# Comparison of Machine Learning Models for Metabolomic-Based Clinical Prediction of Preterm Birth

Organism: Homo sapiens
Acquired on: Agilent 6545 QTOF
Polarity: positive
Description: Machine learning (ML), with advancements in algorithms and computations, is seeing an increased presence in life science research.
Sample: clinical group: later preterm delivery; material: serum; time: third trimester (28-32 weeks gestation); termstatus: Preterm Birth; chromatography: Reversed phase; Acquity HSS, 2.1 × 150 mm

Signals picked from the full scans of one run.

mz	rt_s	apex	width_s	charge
356.194	447	1.9e3	4	-
350.218	447	1.2e3	2	2
239.635	447	1.0e3	5	-
381.186	447	6.2e2	7	-
364.117	448	8.2e2	8	-
245.114	449	2.6e3	4	-
172.027	449	2.2e3	9	-
290.268	449	1.3e3	4	-
343.206	449	8.5e2	7	-
355.171	449	7.9e2	6	-
387.233	449	7.6e2	9	-
313.197	449	2.7e3	5	1
280.187	449	1.5e3	3	-
392.728	449	1.5e3	3	2
310.200	449	1.2e3	4	-
313.096	449	8.4e2	10	-
409.182	449	8.0e2	5	-
129.057	449	7.7e2	9	-
211.169	449	6.8e2	5	-
369.223	449	6.7e2	3	-
385.182	449	6.3e2	8	-
417.159	449	6.1e2	3	-
289.139	450	8.6e2	5	-
292.189	450	8.2e2	3	-
112.990	450	8.0e2	9	-
318.075	450	1.4e3	9	-
359.202	450	1.4e3	7	1
303.155	450	9.4e2	6	-
235.130	450	1.2e3	10	-
365.155	450	8.7e2	4	-
315.176	451	1.4e3	5	-
259.129	451	1.2e3	4	-
263.161	451	4.3e3	4	1
293.135	451	3.6e3	4	1
252.128	451	8.2e2	8	-
365.192	451	6.8e2	12	-
293.171	451	2.5e3	8	1
403.228	451	1.1e3	8	-
271.151	451	7.8e2	4	-
311.145	452	1.3e3	5	-
261.145	452	1.0e3	9	-
243.158	452	8.8e2	3	-
295.187	452	2.4e3	3	1
211.131	452	2.2e3	4	-
163.112	452	1.8e3	4	1
277.140	452	1.7e3	6	1
462.278	453	2.5e3	9	-
217.119	453	1.5e3	4	-
440.767	453	1.1e3	10	-
484.291	453	2.3e3	9	2
233.105	453	2.0e3	3	1
288.289	453	7.5e2	3	-
506.304	453	2.0e3	9	2
594.357	453	9.0e2	9	2
440.265	454	2.7e3	9	1
528.318	454	1.8e3	9	2
295.150	454	1.6e3	7	1
309.144	454	1.2e3	4	-
769.489	454	8.9e2	10	-
244.226	454	6.6e2	5	-
396.239	454	1.8e3	10	-
462.780	454	1.1e3	9	2
572.344	454	1.1e3	10	1
367.209	454	1.1e3	5	-
418.754	454	1.0e3	9	-
393.187	454	1.3e3	4	-
272.258	454	6.3e2	3	-
681.437	455	1.1e3	9	1
637.411	455	9.3e2	9	-
418.252	455	2.3e3	9	-
374.227	455	1.1e3	9	-
396.741	455	7.8e2	8	-
219.135	455	7.7e2	7	-
329.156	455	6.4e2	6	-
451.228	455	6.1e2	5	-
259.093	455	3.5e3	3	1
550.330	455	1.3e3	10	2
725.463	455	9.5e2	11	-
302.213	456	1.7e3	3	-
68.993	456	1.5e3	28	-
136.059	456	9.9e2	4	-
423.196	457	1.1e3	12	-
230.247	457	4.7e3	5	1
239.125	457	2.8e3	4	-
405.250	457	2.0e3	3	1
199.132	457	7.7e2	4	-
289.177	457	1.1e3	4	-
147.030	458	8.1e2	122	-
148.562	458	7.9e2	4	-
239.161	458	8.1e2	4	-
281.135	458	1.9e3	8	1
491.281	458	6.9e2	15	2
367.171	459	8.8e2	5	-
421.181	459	4.6e3	3	1
409.218	459	3.1e3	4	1
335.181	459	3.4e3	4	1
172.169	459	1.4e3	4	-
288.289	460	4.1e3	3	1
249.109	461	9.8e2	4	-
122.096	461	7.9e2	10	-
307.150	461	3.9e3	4	1
98.096	461	1.9e3	4	-
315.215	461	1.5e3	6	-
285.168	461	1.4e3	4	-
267.156	461	1.3e3	5	-
447.255	462	7.8e2	17	-
198.185	462	6.4e2	4	-
289.140	462	1.3e3	4	-
181.122	462	1.2e3	5	-
203.104	463	2.6e3	4	-
268.188	463	1.9e3	9	1
206.117	463	1.8e3	4	-
132.003	463	1.7e3	86	-
343.294	463	9.8e2	3	-
285.257	463	4.2e3	3	1
253.140	463	2.8e3	4	1
519.291	463	1.0e3	3	-
395.202	463	6.8e2	7	-
241.177	463	6.4e2	4	-
288.645	463	6.2e2	3	-
369.225	463	6.2e2	15	-
279.156	464	4.5e3	5	1
228.196	464	4.8e3	8	1
297.130	464	2.2e3	4	-
231.062	464	1.8e3	4	-
163.038	464	6.7e2	3	-
237.145	464	2.4e3	6	1
81.520	464	9.2e2	18	-
200.237	464	6.2e2	9	-
271.189	465	2.2e3	3	1
289.200	465	2.0e3	3	1
184.591	465	9.5e2	3	-
397.181	465	8.2e2	7	-
333.165	465	8.6e2	7	-
162.128	465	6.7e2	4	-
180.102	466	7.4e2	4	-
329.194	466	7.0e2	5	-
441.208	467	9.3e2	4	-
289.104	468	1.3e3	3	-
484.258	468	1.2e3	12	-
316.187	468	6.7e2	9	-
165.091	469	6.1e2	4	-
172.170	469	1.8e3	4	-
313.161	469	1.1e3	4	-
283.151	469	1.1e3	9	-
235.130	470	8.8e2	15	-
405.186	470	8.5e2	4	-
359.181	470	6.1e2	8	-
281.172	470	2.0e3	7	-
208.065	470	6.0e2	4	-
252.229	471	2.3e3	4	1
119.067	471	6.1e2	4	-
459.487	471	4.0e3	3	1
139.581	471	6.1e2	4	-
180.136	471	3.2e3	4	1
212.237	471	6.8e2	5	-
253.176	472	3.2e3	4	1
250.114	472	1.2e3	4	2
393.186	472	8.4e2	5	-
251.124	472	3.1e3	5	1
247.166	472	1.6e3	3	-
411.197	472	1.0e3	4	-
623.390	472	9.3e2	13	-
557.338	473	1.6e3	10	-
200.164	473	6.1e2	4	-
579.363	473	1.8e3	11	-
381.187	473	9.7e2	4	-
601.866	473	6.8e2	9	2
535.338	473	2.7e3	11	1
293.135	474	1.2e3	5	-
535.827	474	9.5e2	9	-
223.063	474	8.2e2	3	-
513.312	474	2.0e3	10	2
601.365	474	9.6e2	10	-
492.318	474	7.8e2	11	-
579.854	474	7.4e2	10	-
89.507	474	2.1e3	28	-
491.801	474	1.1e3	10	-
557.840	474	9.3e2	9	2
322.200	475	1.4e3	4	1
209.114	475	1.2e3	11	-
491.314	475	3.7e3	10	-
583.253	475	1.1e3	4	-
469.788	475	1.1e3	11	-
404.268	475	9.0e2	11	-
289.138	475	6.3e2	7	-
447.289	475	4.6e3	12	1
227.163	475	6.3e2	4	-
295.150	476	2.3e3	5	1
469.286	476	2.0e3	12	-
315.213	477	2.7e3	5	1
309.166	477	1.1e3	6	-
413.135	477	1.9e3	8	1
328.150	477	1.2e3	4	-
219.047	477	3.3e3	4	-
162.038	477	1.1e3	4	-
339.176	477	1.1e3	5	-
175.024	477	8.7e2	5	-
359.239	478	3.3e3	10	-
302.999	478	3.1e3	4	1
150.016	478	3.0e3	5	-
347.040	478	2.9e3	3	2
178.013	478	2.7e3	4	2
179.014	478	2.3e3	4	2
180.963	478	2.0e3	4	-
459.067	478	1.3e3	4	1
319.989	478	9.1e2	4	-
171.027	478	8.4e2	4	-
321.166	478	4.9e3	3	1
129.001	478	1.6e3	4	-
158.519	478	1.4e3	4	2
425.260	478	1.4e3	12	-
150.513	478	1.1e3	4	-
180.011	478	1.1e3	4	2
324.249	478	8.7e2	3	-
259.533	478	7.7e2	3	-
239.020	478	7.5e2	3	-
236.073	478	7.0e2	6	-
249.109	478	2.0e3	4	-
321.107	479	6.8e2	3	-
151.511	479	6.1e2	4	-
367.210	479	1.8e3	6	1
303.155	479	1.1e3	4	-
425.762	479	7.4e2	10	-
385.221	480	2.8e3	4	1
212.088	480	1.3e3	3	-
379.207	480	7.8e2	5	-
292.188	480	7.4e2	5	-
440.275	480	6.6e2	3	-
225.196	480	1.0e3	4	-
194.151	480	6.4e2	4	-
249.205	480	7.9e2	4	-
439.228	480	7.0e2	4	-
286.273	481	2.6e3	4	1
447.775	481	7.5e2	11	-
294.203	481	2.3e3	3	1
272.221	481	7.7e2	3	-
258.242	481	6.1e2	7	-
249.145	482	2.2e3	10	1
205.119	482	8.9e2	5	-
255.158	482	2.1e3	4	1
251.161	482	1.1e3	7	-
265.104	483	1.5e3	4	-
273.145	483	6.9e2	7	-
369.187	483	8.7e2	4	-
225.148	484	9.1e2	3	-
294.239	484	7.0e2	4	-
247.129	484	2.0e3	5	1
274.272	484	6.8e2	5	-
332.182	485	1.2e3	4	-
223.130	485	6.6e2	7	-
289.140	485	3.6e3	4	-
209.153	485	1.2e3	4	-
353.192	486	1.8e3	5	1
461.270	486	8.4e2	9	-
307.186	486	2.5e3	4	1
178.122	487	1.5e3	4	-
261.109	487	8.7e2	4	-
212.088	487	7.9e2	5	-
128.951	488	1.6e3	86	-
267.119	488	7.3e2	6	-
281.135	488	1.5e3	4	-
417.244	488	1.3e3	7	-
425.213	488	1.6e3	3	-
142.976	488	1.3e3	129	-
330.166	488	8.5e2	5	-
265.104	489	2.4e3	4	1
61.007	489	8.7e2	63	-
271.130	489	8.2e2	5	-
156.578	489	1.0e3	3	-
347.218	489	7.2e2	6	-
233.114	490	2.0e3	5	1
157.083	491	9.9e2	104	-
630.385	491	8.7e2	10	-
337.161	491	8.7e2	6	-
369.223	491	4.3e3	4	1
305.171	491	8.2e2	14	-
393.187	492	9.8e2	4	-
307.150	492	9.6e2	10	-
237.145	492	7.5e2	4	-
285.065	492	1.3e3	4	-
379.207	492	1.2e3	4	1
230.113	492	8.1e2	4	-
608.873	492	7.0e2	10	-
414.298	492	2.1e3	3	1
432.309	492	1.6e3	4	1
244.637	492	1.1e3	3	2
224.095	492	9.0e2	3	-
257.070	492	8.5e2	4	-
383.172	492	7.8e2	3	-
652.398	492	6.1e2	10	-
494.283	492	6.1e2	3	-
450.320	493	2.3e3	3	1
302.304	493	1.5e3	4	-
373.218	493	1.2e3	4	-
219.135	493	1.1e3	4	-
140.068	493	9.7e2	18	-
325.161	493	7.0e2	12	-
179.143	493	1.1e3	4	-
347.265	493	6.4e2	3	-
608.372	493	1.2e3	9	-
265.176	494	1.1e3	6	-
299.146	494	3.6e3	4	1
255.098	494	1.0e3	4	-
233.151	495	2.2e3	4	-
240.120	495	1.8e3	4	-
586.359	495	1.3e3	9	2
291.155	495	1.0e3	7	-
330.245	495	7.4e2	3	-
309.130	495	1.9e3	4	1
213.148	495	1.1e3	4	-
155.570	495	7.7e2	4	-
264.096	495	7.1e2	4	-
248.162	495	6.5e2	4	-
253.140	496	1.9e3	4	-
176.143	496	1.8e3	4	1
564.346	496	1.3e3	10	2
275.122	496	1.2e3	4	-
343.207	496	1.0e3	5	-
425.134	496	9.4e2	4	-
387.178	496	1.5e3	4	1
404.205	496	1.3e3	4	-
374.226	496	7.4e2	17	-
418.252	496	6.4e2	15	2
189.090	496	8.4e2	4	-
316.187	496	6.2e2	3	-
542.333	497	1.4e3	10	2
349.161	497	1.1e3	7	-
378.238	497	6.5e2	5	-
359.181	498	9.2e2	15	-
396.239	498	7.6e2	14	-
259.129	498	1.6e3	4	-
262.177	498	1.3e3	4	-
191.598	498	8.8e2	4	-
291.205	498	7.3e2	4	-
171.085	498	6.2e2	4	-
303.216	498	1.9e3	4	1
101.950	498	1.5e3	130	-
295.150	498	1.2e3	11	-
335.182	499	3.0e3	5	-
285.205	499	2.6e3	3	-
520.320	499	1.4e3	11	2
264.192	499	6.8e2	20	-
347.180	499	7.4e2	6	-
498.307	500	1.4e3	10	2
280.189	500	6.4e2	6	-
393.187	501	2.0e3	4	1
126.075	501	8.8e2	3	-
160.956	501	6.8e2	83	-
307.113	501	1.3e3	3	-
681.436	501	1.0e3	13	1
637.411	502	1.8e3	12	-
476.294	503	1.2e3	10	2
225.148	503	1.1e3	4	-
235.130	503	8.2e2	4	-
208.065	503	6.3e2	5	-
279.192	503	1.1e3	6	-
407.202	503	9.5e2	9	-
351.214	503	2.5e3	4	1
255.156	503	2.3e3	3	1
224.603	503	9.3e2	3	-
369.225	504	2.9e3	3	1
204.090	504	2.5e3	4	-
759.427	504	1.6e3	2	1
386.252	504	1.6e3	3	1
265.148	504	8.1e2	3	-
333.166	504	3.2e3	3	1
251.162	504	1.0e3	6	-
341.119	504	7.1e2	3	-
414.298	504	2.0e3	3	1
432.309	504	1.2e3	4	1
244.637	505	9.9e2	4	-
593.385	505	2.5e3	11	1
275.161	505	1.6e3	14	1
454.281	505	9.4e2	10	-
242.069	505	1.4e3	3	2
93.989	505	1.1e3	4	-
172.052	505	1.0e3	4	-
121.028	505	9.4e2	4	-
181.038	505	6.2e2	5	-
549.359	506	3.9e3	12	1
269.171	506	3.8e3	4	1
307.047	506	2.8e3	4	1
137.522	506	1.2e3	4	-
531.218	506	1.1e3	3	-
432.268	506	8.7e2	10	-
467.166	506	4.6e3	3	1
299.182	506	3.1e3	4	1
324.038	506	9.7e2	4	-
114.502	506	8.7e2	4	-
251.127	507	1.5e3	4	-
379.208	507	8.2e2	5	-
209.117	507	6.9e2	4	-
506.336	507	1.0e3	11	-
349.161	508	8.4e2	5	-
316.320	508	9.1e2	4	-
505.333	509	4.6e3	11	-
439.228	509	1.7e3	5	1
173.078	509	6.3e2	4	-
313.176	509	6.2e2	5	-
